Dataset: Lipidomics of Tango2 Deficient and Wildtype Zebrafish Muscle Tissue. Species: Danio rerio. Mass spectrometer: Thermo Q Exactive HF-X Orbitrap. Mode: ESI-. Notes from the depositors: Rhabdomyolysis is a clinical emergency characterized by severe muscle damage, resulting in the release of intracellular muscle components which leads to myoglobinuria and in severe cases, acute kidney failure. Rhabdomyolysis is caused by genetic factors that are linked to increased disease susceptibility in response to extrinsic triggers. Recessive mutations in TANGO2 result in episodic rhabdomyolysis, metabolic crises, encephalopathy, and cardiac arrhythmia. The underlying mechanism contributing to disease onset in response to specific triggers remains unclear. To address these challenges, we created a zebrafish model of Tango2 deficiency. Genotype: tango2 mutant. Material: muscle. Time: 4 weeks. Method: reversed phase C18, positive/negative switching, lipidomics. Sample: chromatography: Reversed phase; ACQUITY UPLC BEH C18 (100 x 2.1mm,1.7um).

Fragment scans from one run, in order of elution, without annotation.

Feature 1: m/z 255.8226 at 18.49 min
# s (>50%)
219.8455
# w (<10%)
217.8505

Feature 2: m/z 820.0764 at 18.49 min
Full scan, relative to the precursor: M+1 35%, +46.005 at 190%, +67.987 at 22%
# s (>50%)
820.0803, 215.7542
# m (10-50%)
682.5092, 261.2677, 215.7810

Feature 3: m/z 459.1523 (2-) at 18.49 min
# s (>50%)
245.0910
# m (10-50%)
459.1526, 215.7474
# w (<10%)
366.7356, 169.3638, 79.8997, 62.1451, 60.7733, 60.3645, 59.8962

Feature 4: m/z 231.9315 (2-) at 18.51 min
# s (>50%)
187.9419, 175.9416, 127.8696, 115.9200, 99.9249
# m (10-50%)
215.9754, 204.8839, 186.9341, 181.8971, 159.8603, 157.9306, 147.9464, 144.9229, 143.9515, 142.9438, 129.9357, 116.9278, 113.9406, 100.9326, 84.9378
# w (<10%)
218.9238, 185.9504, 183.8928, 160.0454, 141.9362, 128.8777, 85.9455, 60.7505

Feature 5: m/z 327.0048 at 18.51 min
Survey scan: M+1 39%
# s (>50%)
327.0056
# m (10-50%)
307.0013, 286.9929
# w (<10%)
232.9995, 53.9134

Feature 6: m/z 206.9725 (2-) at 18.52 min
# s (>50%)
162.9824, 118.9922
# m (10-50%)
206.9720, 163.8466, 162.8386, 127.8695, 125.8725
# w (<10%)
174.8605, 164.8952, 159.8595, 157.8624, 126.8730, 75.0022

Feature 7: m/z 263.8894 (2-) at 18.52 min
# s (>50%)
263.8896, 221.8425
# m (10-50%)
248.8665, 242.9184, 230.8999, 228.9033, 217.9840, 162.8388
# w (<10%)
281.8539, 245.8403, 244.9162, 222.8501, 219.8458, 217.8504, 214.5714, 212.8894, 210.8930, 202.8859, 127.8697, 99.9249, 92.9037, 65.1324, 64.5071, 63.5736, 60.6153

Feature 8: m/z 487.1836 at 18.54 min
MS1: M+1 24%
# s (>50%)
487.1830, 259.1066, 73.0398
# m (10-50%)
301.7078, 173.0580, 85.0397
# w (<10%)
60.9325

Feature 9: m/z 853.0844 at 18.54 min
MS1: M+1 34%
# s (>50%)
853.0880, 711.8489
# m (10-50%)
711.9943, 426.0848, 238.9941, 213.0149, 95.8851, 60.9409

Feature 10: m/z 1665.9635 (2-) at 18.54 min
# s (>50%)
219.0081
# m (10-50%)
796.9697, 773.9493, 549.5904, 247.9377, 202.7208, 200.2769, 152.5072, 149.8506, 147.5147, 129.0302, 124.5457

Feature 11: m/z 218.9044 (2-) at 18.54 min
# s (>50%)
201.8345, 174.9894, 61.9873
# m (10-50%)
237.8565, 202.8864, 201.8788, 198.9994, 198.9818, 187.8880, 186.8876, 184.8762, 178.9924, 175.0377, 172.8831, 170.9865, 166.8657, 161.8565, 160.8418, 159.8941, 158.8919, 157.8845, 143.8982, 142.8978, 132.9901, 129.8664, 128.8700, 127.8695, 60.5813

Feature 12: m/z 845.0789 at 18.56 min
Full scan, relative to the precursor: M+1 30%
# s (>50%)
215.9466
# m (10-50%)
845.0762, 839.9207, 805.4906, 664.8402, 215.9212
# w (<10%)
259.2392
